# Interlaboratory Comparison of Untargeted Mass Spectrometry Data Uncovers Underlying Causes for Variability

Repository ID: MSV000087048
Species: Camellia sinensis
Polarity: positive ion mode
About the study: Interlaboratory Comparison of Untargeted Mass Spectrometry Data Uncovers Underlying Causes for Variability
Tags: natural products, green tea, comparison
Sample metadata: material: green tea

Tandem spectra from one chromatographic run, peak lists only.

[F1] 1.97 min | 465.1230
448.096 6; 447.093 19; 430.085 7; 429.082 22; 419.095 12; 412.073 6; 411.070 22; 401.086 5; 393.060 6; 360.077 5; 359.075 23; 326.061 4; 325.056 24; 317.066 8; 314.059 17; 313.056 100; 307.042 5; 298.064 10; 297.061 76; 295.045 19; 289.034 7; 285.062 4; 279.050 22; 277.036 7; 268.054 8; 267.050 63; 261.039 24; 249.038 16; 235.024 5; 233.046 15; 221.046 5; 205.012 8; 165.056 5; 163.039 5; 124.048 6; 123.045 64

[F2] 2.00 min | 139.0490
126.032 7; 123.039 4; 122.033 3; 121.969 15; 121.029 22; 116.978 2; 115.056 8; 111.071 3; 111.043 17; 110.075 6; 108.963 4; 102.014 100; 100.958 25; 98.984 24; 98.961 56; 97.966 3; 97.032 4; 96.963 4; 95.052 6; 95.043 2; 94.034 2; 93.034 15; 86.004 5; 83.049 5; 80.975 3; 80.945 10; 79.020 7; 77.002 3; 76.994 6; 69.069 2; 68.995 3; 67.992 4; 65.039 4; 60.986 3; 57.934 3; 56.963 7

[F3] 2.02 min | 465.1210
450.115 4; 449.106 21; 432.101 10; 431.098 40; 429.083 6; 414.088 3; 413.088 16; 411.069 7; 403.103 11; 395.077 9; 385.091 4; 367.080 4; 359.074 6; 325.058 9; 321.021 4; 314.060 14; 313.055 71; 310.063 6; 309.061 20; 304.018 14; 303.057 4; 303.014 100; 301.067 5; 297.061 16; 295.046 20; 285.061 6; 279.050 6; 278.037 6; 277.034 33; 267.051 26; 261.038 7; 249.039 5; 233.044 9; 205.012 4; 149.061 14; 123.044 29

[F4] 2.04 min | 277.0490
260.039 8; 260.023 13; 259.066 5; 259.024 100; 249.069 4; 235.063 7; 234.971 5; 234.083 10; 233.084 66; 233.048 5; 231.066 15; 231.028 18; 219.037 5; 218.068 5; 218.055 5; 215.075 5; 215.032 11; 203.070 4; 201.046 13; 201.029 5; 196.959 5; 195.934 28; 195.911 5; 194.977 5; 194.030 7; 193.931 5; 193.912 6; 190.055 8; 187.045 4; 179.964 6; 165.940 11; 163.039 16; 160.990 5; 139.039 12; 123.044 8; 121.073 6

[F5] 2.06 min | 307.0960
289.071 4; 248.056 2; 230.923 2; 230.907 4; 223.062 3; 221.983 4; 181.049 10; 180.963 2; 169.045 2; 163.038 11; 151.038 3; 147.044 5; 140.044 7; 139.039 100; 123.045 3

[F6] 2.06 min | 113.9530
98.988 13; 97.065 18; 95.047 10; 89.028 12; 77.040 41; 72.996 15; 72.936 100; 72.045 33; 71.956 15; 70.944 13; 65.044 10; 59.076 20

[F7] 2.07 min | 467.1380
450.109 13; 449.110 55; 432.101 19; 431.098 85; 414.097 12; 413.088 42; 404.099 10; 403.103 19; 395.071 23; 371.071 13; 345.005 58; 343.996 24; 319.080 51; 314.056 26; 313.057 100; 311.072 9; 311.055 9; 310.064 9; 309.062 54; 301.950 10; 301.071 36; 295.044 32; 283.046 10; 274.967 14; 268.053 11; 267.051 42; 251.055 10; 249.043 14; 233.045 21; 221.041 10; 153.019 31; 151.043 17; 149.069 8; 149.059 20; 139.041 46; 123.047 27

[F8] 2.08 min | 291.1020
273.076 3; 249.076 3; 208.069 2; 207.066 15; 179.071 3; 169.050 3; 166.059 2; 165.055 21; 163.040 3; 161.060 2; 151.040 3; 147.045 16; 140.043 8; 139.074 4; 139.040 100; 124.049 4; 123.045 45

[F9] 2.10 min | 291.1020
273.077 2; 249.076 3; 207.066 15; 179.071 2; 169.049 3; 166.059 2; 165.055 20; 163.040 2; 161.060 2; 151.040 3; 147.045 16; 140.043 9; 139.040 100; 124.048 4; 123.045 45

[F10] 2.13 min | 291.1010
273.075 3; 249.077 4; 208.069 3; 207.065 19; 181.053 2; 179.070 4; 169.049 3; 165.056 22; 163.039 3; 161.062 3; 151.040 4; 147.044 18; 140.043 9; 139.040 100; 124.048 4; 123.045 50; 119.052 2

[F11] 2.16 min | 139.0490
124.047 2; 123.043 21; 111.074 9; 111.055 7; 110.072 100; 110.046 3; 109.040 9; 102.013 5; 100.957 3; 98.962 8; 97.040 3; 84.065 3; 83.060 31; 81.044 3; 69.045 16

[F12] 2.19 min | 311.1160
295.088 2; 295.015 2; 294.013 2; 272.272 3; 268.125 2; 268.016 2; 267.062 2; 251.989 5; 251.023 30; 250.019 3; 249.010 12; 244.986 3; 234.992 2; 233.039 6; 229.092 3; 223.065 10; 214.062 16; 205.057 2; 205.000 2; 196.083 3; 195.084 17; 194.111 2; 194.080 100; 193.076 5; 181.996 2; 179.931 2; 172.973 3; 165.936 3; 153.017 3; 109.026 2; 84.958 3

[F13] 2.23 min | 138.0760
123.043 35; 122.047 2; 122.024 26; 121.975 2; 121.028 6; 120.043 3; 115.050 4; 112.041 10; 111.075 7; 111.055 5; 111.044 11; 110.071 100; 109.041 12; 100.957 5; 98.983 5; 98.962 27; 97.970 2; 97.041 6; 96.962 3; 95.047 3; 94.029 13; 93.034 2; 86.003 2; 83.060 22; 82.053 4; 81.045 2; 80.946 3; 69.045 12

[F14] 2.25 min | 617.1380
448.095 3; 447.092 8; 429.082 2; 315.062 3; 314.060 15; 313.056 100; 295.046 12; 277.035 4; 267.053 7; 153.020 5; 139.040 2; 123.046 2

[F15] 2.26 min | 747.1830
580.117 6; 579.114 15; 444.099 12; 443.097 50; 427.103 24; 426.090 11; 425.087 45; 409.092 36; 407.077 6; 318.071 6; 317.066 29; 306.066 12; 305.065 58; 301.070 24; 299.055 14; 290.074 13; 289.071 100; 288.058 13; 287.054 61; 277.068 7; 276.057 6; 275.056 32; 273.076 13; 271.061 15; 263.055 16; 261.075 10; 259.061 8; 247.060 32; 179.035 14; 163.039 15; 155.034 9; 151.039 26; 139.040 38; 135.044 9; 127.039 34; 123.045 21

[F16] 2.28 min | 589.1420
572.111 5; 571.109 19; 511.088 14; 420.109 4; 419.095 15; 402.091 9; 401.086 37; 383.076 15; 359.079 13; 342.068 7; 341.065 44; 315.050 5; 313.070 3; 299.056 14; 297.065 6; 297.050 4; 281.055 4; 280.052 24; 279.050 100; 269.068 12; 268.055 6; 267.050 39; 263.055 7; 261.040 8; 251.054 8; 249.041 14; 233.045 9; 220.032 8; 219.029 63; 207.029 23; 165.018 12; 154.022 3; 153.019 30; 147.044 4; 139.041 4; 123.044 32

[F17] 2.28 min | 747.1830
580.115 10; 579.113 31; 577.123 6; 455.097 8; 444.101 14; 443.095 57; 427.100 16; 426.088 20; 425.086 74; 421.089 6; 410.095 5; 409.092 33; 318.069 10; 317.066 42; 306.072 16; 305.067 66; 301.070 7; 299.057 19; 291.090 6; 289.070 29; 288.058 14; 287.054 100; 277.068 6; 276.053 6; 275.055 43; 273.075 18; 271.061 5; 263.054 19; 247.061 12; 179.034 21; 155.037 5; 153.017 10; 151.040 23; 139.039 27; 127.039 35; 123.045 31

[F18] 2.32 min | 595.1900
577.155 28; 560.149 15; 559.141 35; 541.135 25; 529.138 15; 523.124 29; 513.004 18; 512.002 13; 511.123 21; 499.122 23; 481.114 24; 475.125 21; 458.117 21; 457.112 100; 447.095 17; 439.102 28; 429.081 50; 427.102 38; 425.085 10; 421.090 16; 411.073 24; 409.091 34; 393.057 18; 385.970 11; 379.076 20; 369.061 15; 367.965 10; 351.052 12; 337.031 12; 325.070 20; 309.062 15; 297.061 11; 187.038 14; 153.018 53; 139.038 27; 123.046 12

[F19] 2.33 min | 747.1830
595.106 18; 579.114 16; 577.145 8; 559.117 8; 459.091 17; 451.100 6; 443.096 12; 439.100 7; 427.103 31; 426.084 9; 425.087 41; 410.097 13; 409.089 52; 407.077 10; 317.067 12; 305.065 17; 302.079 8; 301.073 43; 299.052 9; 290.074 20; 289.070 100; 287.056 34; 283.058 8; 275.055 24; 273.075 9; 271.060 23; 263.049 8; 259.064 6; 247.058 44; 163.039 12; 153.017 12; 151.039 26; 147.046 9; 139.039 66; 127.039 39; 123.044 8

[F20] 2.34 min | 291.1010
273.075 3; 249.075 4; 207.065 14; 181.050 2; 179.072 3; 169.050 4; 165.055 21; 163.038 3; 151.041 3; 147.045 18; 140.042 10; 139.040 100; 124.048 5; 123.045 49; 119.051 3

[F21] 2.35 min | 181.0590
165.018 15; 163.041 6; 153.056 2; 143.962 2; 142.960 2; 141.959 38; 140.961 5; 139.964 2; 139.035 4; 139.001 6; 135.090 3; 135.045 3; 123.046 2; 113.966 8; 100.958 4; 100.931 8; 98.963 14; 97.994 3; 97.969 100; 95.973 10; 56.944 4

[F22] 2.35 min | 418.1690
401.142 4; 400.138 17; 355.080 5; 327.086 8; 274.108 4; 262.108 15; 251.110 17; 250.108 100; 229.049 3; 205.050 18; 177.055 4; 139.039 3

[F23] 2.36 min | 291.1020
273.076 3; 249.076 3; 207.066 15; 179.071 2; 169.050 3; 166.058 2; 165.055 21; 163.039 2; 161.060 2; 151.040 3; 147.045 16; 140.043 8; 139.074 5; 139.040 100; 124.048 4; 123.045 45

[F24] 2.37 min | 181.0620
181.066 23; 165.022 3; 165.012 3; 163.038 9; 153.054 17; 151.048 3; 151.036 2; 143.051 6; 141.959 39; 141.050 2; 140.042 6; 139.960 2; 139.040 30; 139.000 3; 135.043 5; 123.044 7; 113.965 9; 108.050 2; 107.050 3; 100.956 6; 100.932 10; 99.937 3; 98.972 4; 98.960 10; 97.969 100; 97.030 3; 95.973 10; 93.035 3; 84.964 4; 65.040 2; 56.942 6

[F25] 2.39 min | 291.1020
273.077 3; 249.076 3; 207.066 16; 179.071 2; 169.050 3; 166.059 2; 165.055 20; 163.040 2; 161.060 2; 151.039 3; 147.045 16; 140.043 9; 139.074 3; 139.040 100; 124.048 3; 123.045 45

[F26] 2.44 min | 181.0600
181.063 6; 165.020 4; 164.041 3; 163.040 13; 153.050 2; 141.959 30; 139.987 4; 139.040 6; 135.045 5; 113.965 10; 100.958 6; 100.930 7; 98.974 3; 98.962 19; 97.993 2; 97.969 100; 95.975 5; 56.941 2

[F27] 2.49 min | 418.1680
401.142 4; 400.139 16; 355.081 5; 327.086 8; 274.107 4; 262.107 13; 252.113 2; 251.111 16; 250.108 100; 229.047 2; 206.053 2; 205.050 15; 177.054 3; 139.040 3

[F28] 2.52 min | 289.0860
271.061 5; 261.038 3; 208.974 3; 205.050 12; 179.070 3; 165.054 2; 163.040 15; 151.040 5; 140.043 7; 139.040 100; 123.045 4

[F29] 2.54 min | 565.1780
548.150 10; 547.144 32; 531.139 3; 530.137 14; 529.134 52; 513.130 6; 512.126 21; 511.124 70; 500.129 9; 499.122 30; 494.115 4; 493.113 12; 482.117 10; 481.112 32; 475.118 13; 469.109 4; 463.102 6; 457.110 13; 451.101 3; 445.109 10; 433.094 8; 429.107 5; 428.105 27; 427.102 100; 415.096 4; 411.097 4; 410.095 16; 409.092 69; 392.084 4; 391.081 17; 380.083 5; 379.082 27; 361.070 4; 355.081 5; 349.072 4; 325.070 9

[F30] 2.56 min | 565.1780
548.147 19; 547.145 49; 530.138 23; 529.135 69; 512.127 28; 511.123 86; 500.127 13; 499.125 42; 494.119 10; 493.113 31; 482.115 14; 481.112 52; 475.109 19; 470.118 12; 469.113 33; 463.107 10; 458.116 7; 457.112 30; 451.103 23; 445.109 35; 439.103 12; 433.094 14; 428.105 22; 427.102 100; 421.090 11; 415.102 14; 410.095 28; 409.091 83; 398.095 9; 397.093 34; 391.083 26; 380.084 11; 379.082 44; 355.080 11; 337.068 7; 325.074 13

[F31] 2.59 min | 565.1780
548.148 25; 547.144 73; 530.140 35; 529.134 100; 512.128 31; 511.126 79; 500.126 19; 499.124 56; 494.120 13; 493.114 52; 482.118 19; 481.114 48; 475.102 20; 470.115 18; 469.114 61; 458.110 16; 457.113 52; 451.105 35; 446.114 13; 445.111 51; 439.102 24; 433.095 17; 428.105 17; 427.101 71; 422.094 10; 421.092 19; 415.102 27; 410.097 13; 409.094 58; 398.097 15; 397.092 69; 391.081 21; 379.081 48; 355.083 11; 337.071 12; 325.068 20

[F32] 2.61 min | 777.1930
610.128 6; 609.124 15; 472.093 6; 471.092 23; 459.095 6; 458.117 5; 457.113 21; 440.105 9; 439.103 35; 320.085 21; 319.082 100; 308.086 2; 307.081 11; 302.073 14; 301.071 73; 290.075 11; 289.071 68; 175.039 3; 163.040 5; 151.039 13; 139.039 22

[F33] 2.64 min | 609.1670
591.083 4; 568.032 4; 472.728 4; 457.116 10; 443.112 5; 441.122 6; 440.109 6; 439.102 14; 431.101 4; 427.427 4; 423.100 6; 415.101 4; 329.069 5; 320.084 9; 319.081 35; 319.043 4; 307.078 11; 305.073 4; 304.049 9; 303.085 31; 303.050 50; 301.074 25; 301.061 8; 291.087 20; 290.074 21; 289.071 100; 274.074 4; 270.076 5; 269.068 7; 195.087 14; 163.041 6; 153.016 4; 152.040 5; 151.039 28; 139.039 33; 123.044 5

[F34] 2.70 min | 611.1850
481.088 7; 463.118 6; 460.136 8; 459.149 6; 451.979 7; 449.124 7; 431.103 6; 400.142 9; 331.089 10; 328.079 8; 319.050 10; 317.065 6; 304.055 23; 303.048 100; 295.076 8; 290.998 9; 290.070 7; 289.072 12; 287.059 10; 275.102 10; 263.057 20; 262.104 10; 251.106 8; 250.106 27; 231.066 7; 229.050 6; 205.050 8; 203.098 12; 158.084 8; 153.058 6; 153.022 28; 151.042 10; 147.062 7; 139.039 28; 107.053 6; 85.027 7

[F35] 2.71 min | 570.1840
401.141 5; 400.139 18; 355.081 3; 327.085 2; 263.110 9; 262.107 48; 251.110 15; 250.107 100; 238.108 3; 205.049 8

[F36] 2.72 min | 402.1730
385.146 6; 384.143 20; 339.086 5; 311.092 9; 274.107 7; 263.111 3; 262.108 20; 251.110 17; 250.107 100; 229.049 4; 217.050 2; 205.049 20; 177.055 5; 123.045 5

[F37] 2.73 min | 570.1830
418.149 3; 401.141 5; 401.086 5; 400.139 19; 355.077 3; 327.085 3; 282.092 2; 263.108 7; 262.107 50; 252.115 2; 251.110 18; 251.056 2; 250.108 100; 217.051 3; 205.052 8; 153.020 3; 139.039 7

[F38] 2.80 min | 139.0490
123.048 6; 122.035 8; 121.973 5; 121.100 5; 121.061 4; 121.029 36; 120.025 8; 116.970 3; 112.046 7; 111.043 33; 110.074 7; 109.030 6; 108.959 6; 102.015 73; 100.959 43; 98.985 56; 98.962 100; 97.992 5; 97.031 9; 96.960 6; 93.069 5; 93.032 16; 86.004 11; 83.049 12; 80.973 7; 80.946 7; 79.019 14; 76.999 7; 68.055 3; 65.040 7; 60.984 9

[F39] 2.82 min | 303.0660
288.061 4; 287.053 22; 285.033 2; 269.044 3; 265.983 3; 265.969 2; 264.977 2; 245.042 3; 222.967 2; 219.983 3; 219.067 2; 203.034 9; 193.999 9; 192.995 67; 181.042 2; 180.043 3; 180.031 3; 179.034 100; 177.054 3; 175.989 3; 174.984 10; 165.056 5; 165.018 2; 163.041 3; 161.023 4; 154.019 6; 153.055 5; 153.019 39; 151.039 10; 147.044 3; 139.040 19; 137.060 3; 133.027 4; 123.044 3; 113.964 4; 111.008 4

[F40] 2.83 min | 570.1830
418.148 4; 402.145 3; 401.143 17; 400.139 72; 356.086 6; 355.082 26; 337.069 2; 327.085 9; 266.104 3; 264.114 2; 263.110 20; 262.107 100; 250.108 13; 239.110 2; 238.107 16; 217.049 7; 139.040 6
